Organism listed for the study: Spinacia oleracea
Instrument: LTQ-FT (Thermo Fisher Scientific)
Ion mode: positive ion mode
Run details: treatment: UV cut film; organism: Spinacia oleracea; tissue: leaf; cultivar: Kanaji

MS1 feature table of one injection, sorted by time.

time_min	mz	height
21.99	921.329	1.6e4
21.99	425.242	1.5e4
21.99	1381.967	1.3e4
21.99	368.542	1.3e4
21.99	926.878	1.1e4
21.99	381.036	1.0e4
21.99	345.509	8.5e3
21.99	494.261	8.0e3
22.02	818.415	8.1e3
22.05	469.175	1.4e4
22.08	350.117	2.2e4
22.08	541.282	1.1e4
22.08	552.849	9.4e3
22.08	309.998	9.0e3
22.08	249.206	8.0e3
22.08	394.894	8.0e3
22.08	378.030	7.4e3
22.12	691.040	1.6e4
22.12	552.839	1.3e4
22.12	1382.037	1.0e4
22.12	1105.648	9.6e3
22.12	921.379	9.5e3
22.15	614.264	1.5e4
22.15	789.759	1.3e4
22.15	394.886	9.0e3
22.15	394.889	8.8e3
22.15	502.582	8.3e3
22.15	425.259	8.2e3
22.19	1009.285	2.6e4
22.19	691.025	1.8e4
22.19	614.247	1.7e4
22.19	789.743	1.4e4
22.22	552.826	1.3e4
22.22	502.569	8.7e3
22.22	266.233	8.7e3
22.22	249.206	8.4e3
22.26	394.872	1.2e4
22.26	425.239	9.0e3
22.26	368.551	7.3e3
22.29	614.237	1.6e4
22.29	919.252	1.1e4
22.33	474.629	2.0e4
22.33	614.218	1.5e4
22.33	690.993	1.5e4
22.33	1105.569	1.1e4
22.33	966.291	1.1e4
22.33	921.318	9.2e3
22.33	855.331	8.6e3
22.33	887.392	7.3e3
22.33	425.232	7.1e3
22.33	552.792	7.1e3
22.36	839.337	2.5e4
22.36	691.002	1.6e4
22.36	614.226	1.6e4
22.36	789.712	1.3e4
22.36	479.301	1.0e4
22.39	552.806	1.4e4
22.39	768.236	1.1e4
22.39	502.551	1.0e4
22.39	469.354	1.0e4
22.39	460.673	9.3e3
22.39	625.277	8.9e3
22.42	690.977	1.3e4
22.42	614.205	1.3e4
22.42	382.030	8.0e3
22.46	425.093	7.2e3
22.46	266.233	7.1e3
22.49	541.282	1.3e4
22.53	326.430	2.6e4
22.53	847.232	2.3e4
22.53	489.647	2.2e4
22.53	691.019	1.7e4
22.53	552.817	1.4e4
22.53	407.192	1.3e4
22.53	789.732	1.2e4
22.53	394.871	1.2e4
22.53	950.268	1.1e4
22.53	921.349	1.1e4
22.53	1001.257	1.1e4
22.53	425.245	1.0e4
22.53	1300.056	9.3e3
22.53	1017.232	8.1e3
22.53	368.547	7.9e3
22.53	517.101	7.3e3
22.53	637.272	7.2e3
22.56	350.117	2.6e4
22.56	394.883	1.0e4
22.60	394.888	1.2e4
22.60	460.702	1.1e4
22.60	368.563	8.4e3
22.63	691.046	2.0e4
22.63	451.164	1.7e4
22.63	552.843	1.5e4
22.63	789.764	1.5e4
22.63	425.264	1.1e4
22.63	502.583	1.0e4
22.63	425.258	1.0e4
22.63	309.998	1.0e4
22.63	857.348	9.8e3
22.66	236.184	2.2e4
22.66	1149.536	8.3e3
22.69	789.749	1.5e4
22.69	502.575	1.2e4
22.69	943.454	1.0e4
22.69	460.694	9.5e3
22.69	695.365	8.2e3
22.69	1122.540	7.7e3
22.69	368.558	7.4e3
22.72	1215.401	2.3e4
22.72	614.251	1.8e4
22.72	429.176	9.5e3
22.72	266.233	7.8e3
22.75	626.246	7.5e3
22.78	803.205	2.3e4
22.78	236.184	2.0e4
22.78	614.264	1.8e4
22.78	473.203	8.1e3
22.78	935.957	7.3e3
22.81	1123.682	2.0e4
22.81	522.249	1.5e4
22.81	469.354	1.5e4
22.81	1047.017	1.2e4
22.81	391.151	7.6e3
22.81	309.998	7.0e3
22.84	709.273	2.1e4
22.84	965.259	1.2e4
22.84	425.244	9.1e3
22.84	308.001	9.1e3
22.88	350.117	2.1e4
22.88	552.804	1.4e4
22.88	1139.656	1.3e4
22.88	394.862	1.0e4
22.88	921.325	1.0e4
22.88	425.234	8.9e3
22.88	460.672	7.8e3
22.91	552.824	1.7e4
22.94	789.710	1.5e4
22.94	425.238	9.2e3
22.94	787.413	8.4e3
22.97	614.231	1.7e4
22.97	552.811	1.6e4
22.97	541.282	1.5e4
22.97	394.870	1.3e4
22.97	502.558	1.2e4
22.97	1381.993	1.2e4
22.97	460.680	9.9e3
22.97	309.998	9.4e3
22.97	787.283	6.7e3
23.00	1105.610	1.1e4
23.00	701.397	9.7e3
23.03	691.017	2.0e4
23.03	552.818	1.5e4
23.03	394.875	1.3e4
23.03	368.549	8.2e3
23.07	1091.495	2.6e4
23.07	614.242	1.8e4
23.07	789.731	1.4e4
23.07	921.353	1.1e4
23.07	502.565	1.1e4
23.07	1251.568	1.1e4
23.10	473.202	1.6e4
23.10	855.332	1.1e4
23.10	1413.622	1.0e4
23.13	1279.564	1.8e4
23.13	709.273	1.6e4
23.16	690.990	1.6e4
23.16	614.216	1.6e4
23.16	266.233	7.9e3
23.20	552.795	1.3e4
23.20	502.539	8.8e3
23.20	520.233	8.0e3
23.20	249.206	7.4e3
23.23	579.209	2.5e4
23.23	973.468	2.4e4
23.23	552.773	1.1e4
23.23	559.182	8.4e3
23.27	841.424	2.6e4
23.27	614.198	2.2e4
23.27	690.970	2.1e4
23.27	789.675	1.8e4
23.27	552.782	1.7e4
23.27	640.786	1.6e4
23.27	394.844	1.4e4
23.27	1381.907	1.3e4
23.27	502.526	1.3e4
23.27	1105.540	1.3e4
23.27	921.282	1.2e4
23.27	460.652	1.2e4
23.27	368.521	9.2e3
23.30	614.208	2.3e4
23.30	635.256	2.1e4
23.30	552.789	1.9e4
23.30	394.851	1.6e4
23.30	460.659	1.4e4
23.30	921.301	1.4e4
23.30	987.482	1.4e4
23.30	1003.478	1.4e4
23.30	677.355	1.4e4
23.30	425.224	1.3e4
23.30	502.533	1.2e4
